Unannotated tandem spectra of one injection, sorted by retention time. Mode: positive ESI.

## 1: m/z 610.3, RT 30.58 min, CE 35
195.1 = 14
196.2 = 7
236.2 = 8
365.2 = 10
366.2 = 12
368.3 = 7
369.3 = 7
397.3 = 52
398.2 = 100
436.1 = 7
437.2 = 14
448.2 = 44
449.2 = 96
578.2 = 36

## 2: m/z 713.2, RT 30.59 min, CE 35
260.1 = 4
328.1 = 4
331.2 = 4
346.2 = 4
353.1 = 7
361.1 = 100

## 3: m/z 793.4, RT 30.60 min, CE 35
351.7 = 5
438.1 = 19
479.2 = 5
488.4 = 42
612.8 = 14
631.3 = 5
652.4 = 14
668.5 = 100
710.4 = 38
760.2 = 38
762.5 = 44
767.4 = 9

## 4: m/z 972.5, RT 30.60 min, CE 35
439.2 = 100
490.3 = 31

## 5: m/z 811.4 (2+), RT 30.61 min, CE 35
666.4 = 13
680.2 = 43
680.9 = 12
722.7 = 12
723.4 = 4
736.9 = 100
788.5 = 16
793.7 = 8
1065.5 = 5
1066.5 = 4
1164.6 = 8
1165.5 = 16
1166.6 = 5
1222.5 = 7

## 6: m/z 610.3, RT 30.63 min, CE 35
195.1 = 13
196.3 = 5
236.2 = 6
365.2 = 6
366.2 = 11
368.2 = 6
369.2 = 10
397.2 = 52
398.2 = 100
436.1 = 11
437.2 = 12
448.2 = 57
449.2 = 96
578.3 = 36

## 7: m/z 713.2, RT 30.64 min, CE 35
260.1 = 3
328.1 = 4
331.1 = 3
346.1 = 3
353.1 = 8
361.2 = 100

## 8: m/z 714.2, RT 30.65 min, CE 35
260.2 = 4
261.1 = 4
328.2 = 4
329.2 = 4
331.1 = 3
332.1 = 2
346.1 = 6
347.1 = 3
353.1 = 9
354.1 = 7
361.1 = 100
362.2 = 94

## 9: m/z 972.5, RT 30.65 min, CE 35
376.0 = 8
393.2 = 49
438.7 = 40
439.3 = 100
632.1 = 6
672.8 = 7
684.0 = 7
843.1 = 44
914.5 = 28
926.6 = 9

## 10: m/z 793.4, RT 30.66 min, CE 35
255.0 = 28
336.1 = 45
415.5 = 20
421.4 = 29
439.1 = 24
554.4 = 53
609.6 = 26
616.4 = 20
617.3 = 40
631.2 = 100
672.0 = 42
673.0 = 35
681.5 = 64
743.3 = 30

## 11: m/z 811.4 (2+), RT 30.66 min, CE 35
666.2 = 12
667.0 = 4
680.3 = 45
681.0 = 16
722.9 = 15
727.8 = 5
736.9 = 100
788.4 = 13
789.0 = 5
793.7 = 7
1066.5 = 6
1164.5 = 6
1165.5 = 15
1222.6 = 5

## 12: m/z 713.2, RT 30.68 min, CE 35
260.1 = 5
328.1 = 4
331.1 = 4
345.1 = 2
346.1 = 3
353.1 = 8
361.1 = 100

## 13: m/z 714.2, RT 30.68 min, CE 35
260.0 = 4
261.1 = 3
328.2 = 3
329.1 = 3
330.9 = 3
332.1 = 3
346.1 = 5
347.2 = 3
353.1 = 9
354.2 = 8
361.1 = 93
362.1 = 100

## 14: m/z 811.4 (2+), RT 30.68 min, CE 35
666.4 = 16
680.2 = 58
680.9 = 15
722.8 = 16
736.8 = 100
737.4 = 35
788.3 = 19
789.0 = 6
793.7 = 9
1066.5 = 7
1164.5 = 8
1165.5 = 20
1166.6 = 6
1222.6 = 9

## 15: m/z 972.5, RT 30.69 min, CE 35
393.4 = 48
439.4 = 100
595.3 = 16
768.4 = 17
810.6 = 15
874.5 = 7
886.1 = 14
944.0 = 37
954.5 = 63

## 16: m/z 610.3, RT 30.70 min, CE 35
195.1 = 17
196.2 = 7
236.2 = 6
365.2 = 6
366.3 = 14
369.2 = 6
397.2 = 48
398.2 = 100
436.2 = 10
437.2 = 10
448.2 = 58
449.2 = 98
578.3 = 37
592.2 = 6

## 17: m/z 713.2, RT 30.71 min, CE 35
260.1 = 5
328.1 = 4
331.1 = 3
345.0 = 2
346.2 = 3
353.1 = 8
361.1 = 100

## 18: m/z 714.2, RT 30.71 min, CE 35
260.2 = 4
261.1 = 4
328.2 = 5
329.1 = 3
331.0 = 4
332.0 = 3
345.2 = 3
346.1 = 6
347.2 = 3
353.0 = 8
354.1 = 7
361.1 = 89
362.1 = 100

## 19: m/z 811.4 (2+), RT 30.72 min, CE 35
666.2 = 17
680.2 = 44
680.9 = 19
722.9 = 13
736.8 = 100
737.5 = 30
788.4 = 18
793.6 = 9
1065.6 = 6
1066.5 = 6
1164.4 = 8
1165.5 = 20
1166.6 = 7
1222.5 = 8

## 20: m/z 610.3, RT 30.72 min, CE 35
195.1 = 14
196.2 = 6
236.2 = 7
365.2 = 8
366.3 = 12
369.2 = 7
397.2 = 49
398.2 = 95
436.2 = 8
437.2 = 13
448.2 = 58
449.2 = 100
577.1 = 6
578.3 = 37

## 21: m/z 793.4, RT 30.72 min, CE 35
271.5 = 45
373.6 = 23
476.4 = 23
554.1 = 100
631.1 = 33
665.2 = 44
686.2 = 44
696.5 = 20
705.0 = 61
716.9 = 76
741.8 = 75
749.1 = 34
753.4 = 46
776.2 = 30

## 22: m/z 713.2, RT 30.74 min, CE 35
260.1 = 5
328.0 = 4
331.1 = 3
345.1 = 3
346.1 = 3
353.1 = 9
361.1 = 100

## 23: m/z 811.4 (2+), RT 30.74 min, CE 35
666.3 = 12
680.2 = 61
680.9 = 15
722.8 = 17
728.2 = 7
736.7 = 100
737.4 = 43
788.3 = 14
793.7 = 9
1066.4 = 9
1164.5 = 9
1165.5 = 24
1166.5 = 8
1222.5 = 14

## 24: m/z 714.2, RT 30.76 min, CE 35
260.1 = 3
261.1 = 3
328.2 = 5
329.1 = 4
331.1 = 3
332.1 = 3
344.9 = 3
346.0 = 5
347.2 = 3
353.0 = 7
354.0 = 5
361.1 = 79
362.1 = 100

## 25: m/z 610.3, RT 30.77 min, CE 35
195.1 = 18
236.1 = 8
365.3 = 8
366.2 = 14
368.3 = 8
369.3 = 11
397.2 = 62
398.3 = 94
436.3 = 10
437.1 = 10
448.2 = 65
449.3 = 100
577.2 = 9
578.3 = 41

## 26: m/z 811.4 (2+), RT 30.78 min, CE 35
666.2 = 10
680.2 = 46
680.9 = 16
722.7 = 8
728.6 = 6
736.8 = 100
737.5 = 26
788.3 = 13
789.1 = 7
793.6 = 9
1066.5 = 8
1164.5 = 11
1165.5 = 19
1222.5 = 8

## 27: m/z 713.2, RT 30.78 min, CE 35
260.1 = 4
328.1 = 3
331.0 = 4
345.1 = 3
346.2 = 5
353.1 = 10
361.1 = 100

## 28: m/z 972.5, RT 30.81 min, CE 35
355.4 = 37
393.5 = 7
439.3 = 100
578.7 = 10
626.7 = 34
653.9 = 7
786.9 = 11
792.2 = 6
810.0 = 35

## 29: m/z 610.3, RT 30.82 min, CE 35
195.1 = 19
236.2 = 8
365.2 = 10
366.3 = 12
368.2 = 9
369.2 = 10
397.2 = 87
398.2 = 84
436.1 = 14
437.2 = 11
448.2 = 100
449.2 = 84
577.2 = 14
578.2 = 35

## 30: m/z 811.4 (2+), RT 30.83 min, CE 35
666.3 = 16
680.2 = 46
681.0 = 15
722.9 = 16
736.8 = 100
737.5 = 30
788.3 = 18
788.9 = 6
793.5 = 7
1066.5 = 6
1164.5 = 12
1165.5 = 21
1166.5 = 8
1222.6 = 8

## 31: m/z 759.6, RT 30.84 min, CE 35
248.3 = 31
281.5 = 40
429.9 = 47
479.3 = 32
497.6 = 42
553.1 = 100
564.2 = 35
597.3 = 36
625.0 = 71
635.2 = 37
669.2 = 61
672.4 = 49
676.7 = 49
729.2 = 64

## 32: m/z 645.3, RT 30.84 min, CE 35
448.2 = 4
460.2 = 2
490.2 = 6
492.2 = 2
522.1 = 6
595.2 = 4
613.1 = 100

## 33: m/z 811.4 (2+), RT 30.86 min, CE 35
666.1 = 13
680.3 = 62
681.0 = 19
723.0 = 18
728.0 = 7
736.8 = 100
737.5 = 30
788.5 = 20
793.6 = 12
1065.5 = 6
1066.5 = 8
1164.5 = 11
1165.5 = 18
1222.5 = 8

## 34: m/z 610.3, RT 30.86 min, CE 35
195.1 = 18
196.2 = 6
236.2 = 9
365.3 = 9
366.2 = 11
368.2 = 8
369.2 = 8
397.2 = 61
398.2 = 100
436.1 = 8
437.2 = 10
448.2 = 59
449.2 = 100
578.3 = 34

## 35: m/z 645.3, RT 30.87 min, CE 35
448.2 = 4
460.2 = 2
490.0 = 5
492.2 = 3
522.1 = 8
595.3 = 4
613.2 = 100

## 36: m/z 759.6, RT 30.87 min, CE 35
282.3 = 35
285.4 = 20
478.1 = 19
496.1 = 49
497.5 = 14
502.5 = 84
503.3 = 41
535.3 = 18
597.3 = 100
641.8 = 17
669.7 = 22
741.4 = 8

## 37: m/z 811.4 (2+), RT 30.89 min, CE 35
666.4 = 12
680.4 = 48
722.7 = 13
723.4 = 5
736.8 = 100
737.5 = 30
788.4 = 17
789.0 = 8
793.5 = 7
995.4 = 7
1066.4 = 6
1164.5 = 9
1165.5 = 11
1222.5 = 8

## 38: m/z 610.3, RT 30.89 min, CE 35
195.1 = 14
236.2 = 7
365.4 = 5
366.2 = 15
369.2 = 10
397.2 = 37
398.2 = 96
435.1 = 4
436.1 = 5
437.2 = 10
448.3 = 45
449.3 = 100
578.2 = 36
593.2 = 4

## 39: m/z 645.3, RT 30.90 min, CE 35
448.2 = 4
460.3 = 2
490.2 = 6
492.2 = 2
522.1 = 8
595.2 = 5
613.1 = 100

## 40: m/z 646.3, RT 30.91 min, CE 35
449.1 = 3
491.1 = 5
522.2 = 2
523.1 = 5
596.2 = 5
614.1 = 100

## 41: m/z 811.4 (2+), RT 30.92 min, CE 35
666.3 = 21
680.3 = 69
681.4 = 5
723.0 = 19
728.0 = 7
736.8 = 100
737.5 = 37
788.5 = 25
793.6 = 9
1065.4 = 5
1066.4 = 9
1164.6 = 12
1165.5 = 24
1222.6 = 10

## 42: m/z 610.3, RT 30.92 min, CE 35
195.1 = 23
236.2 = 11
365.2 = 8
366.2 = 12
368.3 = 11
369.3 = 9
397.3 = 89
398.2 = 95
436.2 = 13
437.2 = 13
448.2 = 100
449.2 = 86
577.3 = 16
578.3 = 35

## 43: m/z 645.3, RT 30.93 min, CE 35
448.3 = 4
490.2 = 6
492.1 = 3
522.2 = 7
595.3 = 5
613.2 = 100

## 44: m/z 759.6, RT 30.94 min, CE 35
341.2 = 26
342.2 = 21
362.1 = 17
460.4 = 38
478.4 = 54
502.4 = 56
520.8 = 16
538.1 = 35
596.6 = 46
597.5 = 100
669.2 = 23
721.6 = 54
738.8 = 17
741.2 = 21

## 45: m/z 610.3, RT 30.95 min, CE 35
195.2 = 15
196.2 = 7
236.2 = 6
365.3 = 6
366.2 = 9
368.3 = 8
369.2 = 7
397.2 = 51
398.2 = 100
436.2 = 8
437.1 = 13
448.2 = 51
449.2 = 93
578.3 = 32

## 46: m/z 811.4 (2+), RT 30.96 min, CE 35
666.2 = 13
679.7 = 17
680.5 = 53
723.2 = 14
736.7 = 100
737.4 = 26
788.4 = 26
793.2 = 6
794.0 = 6
1065.5 = 5
1066.4 = 7
1164.5 = 9
1165.5 = 20
1222.5 = 8

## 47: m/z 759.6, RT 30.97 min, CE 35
298.8 = 26
392.2 = 18
479.4 = 21
502.5 = 62
503.3 = 93
553.7 = 48
578.2 = 24
597.1 = 19
644.0 = 41
649.5 = 32
681.6 = 16
703.0 = 22
715.5 = 100
741.6 = 44

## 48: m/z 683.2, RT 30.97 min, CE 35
260.1 = 3
273.1 = 2
281.1 = 2
298.1 = 5
315.1 = 6
316.1 = 4
331.1 = 100
353.1 = 5

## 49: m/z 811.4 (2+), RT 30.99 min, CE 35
666.3 = 19
680.2 = 62
680.9 = 14
723.0 = 18
728.0 = 7
736.8 = 100
737.5 = 32
788.5 = 24
793.2 = 7
794.0 = 9
1066.5 = 8
1164.5 = 12
1165.5 = 22
1222.5 = 10

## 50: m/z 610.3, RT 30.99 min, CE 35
195.1 = 15
236.2 = 8
365.2 = 8
366.3 = 9
368.3 = 10
369.2 = 9
397.3 = 64
398.2 = 100
436.3 = 8
437.3 = 11
448.2 = 64
449.2 = 97
577.3 = 9
578.3 = 36

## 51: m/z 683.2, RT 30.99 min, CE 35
260.1 = 3
281.2 = 2
298.0 = 5
315.1 = 6
316.1 = 5
331.1 = 100
353.0 = 4

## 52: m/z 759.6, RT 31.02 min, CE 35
270.9 = 38
332.2 = 31
456.7 = 32
478.3 = 35
479.2 = 93
497.3 = 75
503.6 = 84
530.7 = 35
579.4 = 100
673.1 = 45
675.2 = 26
727.2 = 29
733.9 = 38
741.1 = 27

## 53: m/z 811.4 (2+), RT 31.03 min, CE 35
666.6 = 9
680.2 = 57
681.1 = 13
722.9 = 15
736.8 = 100
737.4 = 17
788.2 = 16
788.9 = 8
793.6 = 8
1066.5 = 10
1164.5 = 7
1165.5 = 20
1166.6 = 7
1222.5 = 9

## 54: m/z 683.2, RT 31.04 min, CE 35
260.2 = 4
273.2 = 2
281.2 = 2
298.1 = 5
315.0 = 8
316.1 = 6
331.1 = 100
353.1 = 3

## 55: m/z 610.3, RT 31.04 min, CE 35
195.1 = 19
236.2 = 10
365.2 = 11
366.3 = 12
368.2 = 7
369.2 = 9
397.2 = 70
398.3 = 100
436.2 = 11
437.2 = 13
448.2 = 80
449.2 = 96
577.3 = 8
578.3 = 36

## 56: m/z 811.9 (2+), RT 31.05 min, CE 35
666.5 = 16
680.2 = 20
681.0 = 41
722.8 = 8
723.5 = 14
736.7 = 44
737.5 = 100
789.0 = 24
794.1 = 14
1065.6 = 6
1165.6 = 14
1166.5 = 16
1222.5 = 6
1223.5 = 8

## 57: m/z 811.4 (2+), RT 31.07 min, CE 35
666.1 = 16
666.9 = 6
679.8 = 13
680.5 = 57
723.0 = 17
727.7 = 6
736.7 = 100
737.4 = 38
788.5 = 24
793.7 = 13
1066.4 = 7
1164.5 = 9
1165.5 = 23
1222.5 = 8

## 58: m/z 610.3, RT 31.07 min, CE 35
195.1 = 13
196.1 = 7
236.2 = 7
365.3 = 10
366.2 = 11
368.2 = 7
369.2 = 10
397.2 = 52
398.2 = 100
436.2 = 6
437.2 = 12
448.2 = 66
449.2 = 99
578.2 = 35

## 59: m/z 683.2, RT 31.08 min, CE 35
260.2 = 3
273.0 = 2
281.0 = 2
298.0 = 6
315.1 = 9
316.1 = 5
331.1 = 100
353.1 = 5

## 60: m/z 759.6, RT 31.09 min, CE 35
265.1 = 24
496.3 = 11
497.3 = 17
503.8 = 17
525.2 = 17
576.7 = 26
597.3 = 64
636.6 = 20
701.8 = 100
710.0 = 16
713.3 = 18
724.0 = 15
727.1 = 22
740.3 = 17

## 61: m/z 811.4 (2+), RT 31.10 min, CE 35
666.3 = 10
680.2 = 46
680.9 = 16
723.1 = 10
736.9 = 100
737.8 = 5
788.5 = 24
793.7 = 9
995.4 = 4
1066.5 = 7
1164.5 = 5
1165.5 = 18
1166.5 = 6
1222.5 = 6

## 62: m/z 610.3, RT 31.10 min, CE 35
195.1 = 17
196.2 = 7
365.2 = 8
366.2 = 14
368.2 = 8
369.3 = 9
397.3 = 60
398.2 = 93
436.3 = 10
437.2 = 12
448.2 = 64
449.2 = 100
577.3 = 7
578.3 = 31

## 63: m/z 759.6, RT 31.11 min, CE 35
346.9 = 36
478.2 = 42
496.2 = 45
503.1 = 24
512.2 = 28
518.9 = 22
584.1 = 33
585.3 = 19
615.1 = 46
663.4 = 34
667.4 = 35
680.8 = 44
741.2 = 100
743.3 = 17

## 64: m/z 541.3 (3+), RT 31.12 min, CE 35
491.3 = 14
497.9 = 3
509.6 = 8
525.4 = 3
582.9 = 2
680.1 = 6
736.5 = 100
737.4 = 5

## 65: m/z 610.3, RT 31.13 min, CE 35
195.1 = 15
196.2 = 6
236.2 = 7
365.1 = 5
366.2 = 14
368.2 = 6
369.2 = 8
397.3 = 56
398.2 = 92
436.1 = 7
437.1 = 12
448.2 = 54
449.3 = 100
578.2 = 30

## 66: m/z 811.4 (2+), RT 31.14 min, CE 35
666.3 = 22
680.2 = 55
680.9 = 24
722.8 = 13
736.8 = 100
737.5 = 41
788.6 = 20
793.6 = 9
995.4 = 6
1066.4 = 9
1164.6 = 10
1165.5 = 20
1166.6 = 6
1222.5 = 11

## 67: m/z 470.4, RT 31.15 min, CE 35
308.3 = 29
339.4 = 23
355.1 = 23
385.7 = 44
395.3 = 29
406.8 = 18
429.2 = 18
434.3 = 29
442.2 = 18
446.7 = 22
452.2 = 56
453.3 = 100
455.8 = 19
457.9 = 21

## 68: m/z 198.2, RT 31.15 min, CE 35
69.2 = 46
81.2 = 41
83.2 = 86
86.3 = 27
93.2 = 42
95.3 = 53
97.1 = 100
100.2 = 29
107.3 = 44
111.3 = 29
121.2 = 44
125.3 = 25
128.3 = 27
180.2 = 38

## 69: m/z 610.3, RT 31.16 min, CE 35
195.1 = 15
196.1 = 9
236.2 = 8
365.2 = 7
366.2 = 12
368.2 = 6
369.3 = 9
397.2 = 51
398.2 = 100
437.2 = 15
448.2 = 45
449.2 = 98
578.3 = 36
592.2 = 6

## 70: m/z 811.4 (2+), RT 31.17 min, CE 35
666.5 = 12
680.3 = 50
680.9 = 13
722.7 = 11
728.2 = 8
736.4 = 24
737.0 = 100
788.4 = 20
789.1 = 7
793.6 = 9
1066.4 = 9
1164.7 = 11
1165.5 = 17
1222.6 = 10

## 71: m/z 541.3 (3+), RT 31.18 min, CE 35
491.3 = 12
497.8 = 5
509.7 = 7
525.6 = 4
582.6 = 2
680.1 = 6
736.5 = 100
737.3 = 5

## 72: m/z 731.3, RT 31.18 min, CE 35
448.1 = 2
576.1 = 8
608.1 = 19
613.2 = 4
655.1 = 6
681.2 = 3
699.2 = 100

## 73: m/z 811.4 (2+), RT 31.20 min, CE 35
666.6 = 13
679.8 = 13
680.4 = 53
723.1 = 16
727.7 = 6
736.7 = 100
737.4 = 49
788.4 = 30
793.6 = 12
1066.4 = 11
1164.6 = 13
1165.5 = 19
1166.5 = 7
1222.6 = 12

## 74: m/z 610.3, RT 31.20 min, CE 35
195.1 = 14
236.3 = 7
365.2 = 10
366.2 = 15
368.2 = 8
369.2 = 9
397.3 = 64
398.2 = 100
436.2 = 11
437.2 = 12
448.2 = 66
449.2 = 100
577.2 = 8
578.2 = 32

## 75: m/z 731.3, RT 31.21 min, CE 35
576.2 = 10
595.2 = 2
608.2 = 16
613.2 = 5
645.2 = 2
655.2 = 5
681.1 = 5
699.1 = 100

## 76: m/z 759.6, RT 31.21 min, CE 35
344.7 = 27
416.1 = 55
496.4 = 61
502.3 = 48
503.4 = 100
576.5 = 32
626.2 = 25
651.2 = 53
661.9 = 25
668.4 = 39
703.3 = 30
715.2 = 26
724.6 = 80
727.5 = 64

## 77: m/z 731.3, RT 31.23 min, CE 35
576.2 = 11
608.1 = 15
613.2 = 4
655.2 = 5
681.2 = 4
699.2 = 100

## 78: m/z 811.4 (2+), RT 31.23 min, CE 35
666.6 = 15
680.2 = 52
681.0 = 13
722.8 = 12
728.5 = 6
736.7 = 100
737.4 = 23
788.2 = 18
789.0 = 7
793.2 = 6
1066.5 = 7
1164.5 = 12
1165.5 = 16
1222.6 = 9

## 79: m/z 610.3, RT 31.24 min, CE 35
195.1 = 18
236.1 = 10
365.2 = 12
366.2 = 12
368.2 = 8
369.2 = 10
397.2 = 73
398.2 = 87
436.1 = 12
437.2 = 12
448.2 = 84
449.2 = 100
577.4 = 14
578.3 = 30

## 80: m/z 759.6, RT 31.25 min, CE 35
262.8 = 43
299.1 = 20
479.5 = 30
496.2 = 67
499.2 = 33
502.2 = 100
503.2 = 77
561.5 = 25
576.4 = 39
581.6 = 73
584.7 = 43
631.2 = 19
687.5 = 24
741.5 = 58

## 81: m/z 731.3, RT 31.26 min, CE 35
576.1 = 12
595.1 = 2
608.1 = 16
613.2 = 5
655.1 = 6
681.2 = 5
699.2 = 100

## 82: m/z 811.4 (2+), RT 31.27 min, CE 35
666.2 = 12
680.2 = 38
680.8 = 11
722.7 = 10
723.4 = 4
728.0 = 5
736.9 = 100
788.5 = 17
793.6 = 8
1066.4 = 6
1164.5 = 7
1165.5 = 14
1166.5 = 6
1222.5 = 8

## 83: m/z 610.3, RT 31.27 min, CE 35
195.1 = 19
196.2 = 7
365.2 = 9
366.2 = 12
368.2 = 9
369.2 = 8
397.2 = 59
398.2 = 93
436.1 = 11
437.1 = 11
448.2 = 66
449.2 = 100
577.4 = 11
578.4 = 37

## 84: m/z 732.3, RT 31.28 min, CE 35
576.1 = 3
577.2 = 7
596.2 = 2
608.2 = 5
609.2 = 10
614.3 = 5
646.3 = 2
656.2 = 6
682.2 = 6
699.4 = 20
700.3 = 100

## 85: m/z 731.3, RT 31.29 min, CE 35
563.1 = 2
576.1 = 11
608.1 = 13
613.3 = 4
655.2 = 5
681.2 = 5
699.1 = 100

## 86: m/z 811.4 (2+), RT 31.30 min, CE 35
666.0 = 11
666.6 = 14
680.2 = 57
681.0 = 22
722.9 = 22
728.1 = 13
736.7 = 100
737.5 = 46
788.5 = 24
1066.5 = 9
1164.5 = 10
1165.5 = 22
1166.5 = 8
1222.6 = 9

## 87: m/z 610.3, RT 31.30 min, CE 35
195.2 = 13
196.1 = 6
236.2 = 8
365.2 = 6
366.2 = 12
368.2 = 7
369.2 = 7
397.2 = 46
398.2 = 100
436.2 = 8
437.2 = 11
448.2 = 49
449.2 = 99
578.2 = 39

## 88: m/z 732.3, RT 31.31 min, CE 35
576.3 = 3
577.2 = 6
596.1 = 4
608.2 = 4
609.2 = 13
614.4 = 3
656.3 = 5
682.3 = 4
700.1 = 100

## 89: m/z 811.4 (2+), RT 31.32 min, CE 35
666.4 = 19
680.3 = 52
681.1 = 18
722.7 = 12
728.0 = 6
736.8 = 100
737.6 = 24
788.5 = 19
793.6 = 10
1066.5 = 7
1164.5 = 7
1165.5 = 17
1166.6 = 6
1222.6 = 9

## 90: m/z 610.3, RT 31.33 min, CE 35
195.1 = 17
196.2 = 7
365.1 = 13
366.1 = 14
368.1 = 8
369.3 = 10
397.2 = 62
398.2 = 100
436.2 = 9
437.1 = 12
448.2 = 71
449.2 = 99
577.4 = 10
578.3 = 37

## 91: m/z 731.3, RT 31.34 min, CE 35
576.1 = 9
608.1 = 14
613.1 = 5
645.2 = 2
655.1 = 6
681.1 = 5
699.1 = 100

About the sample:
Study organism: Spinacia oleracea
Acquired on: LTQ-FT (Thermo Fisher Scientific)
Run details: organism: Spinacia oleracea; cultivar: Kurohaminstarland; tissue: leaf
Study: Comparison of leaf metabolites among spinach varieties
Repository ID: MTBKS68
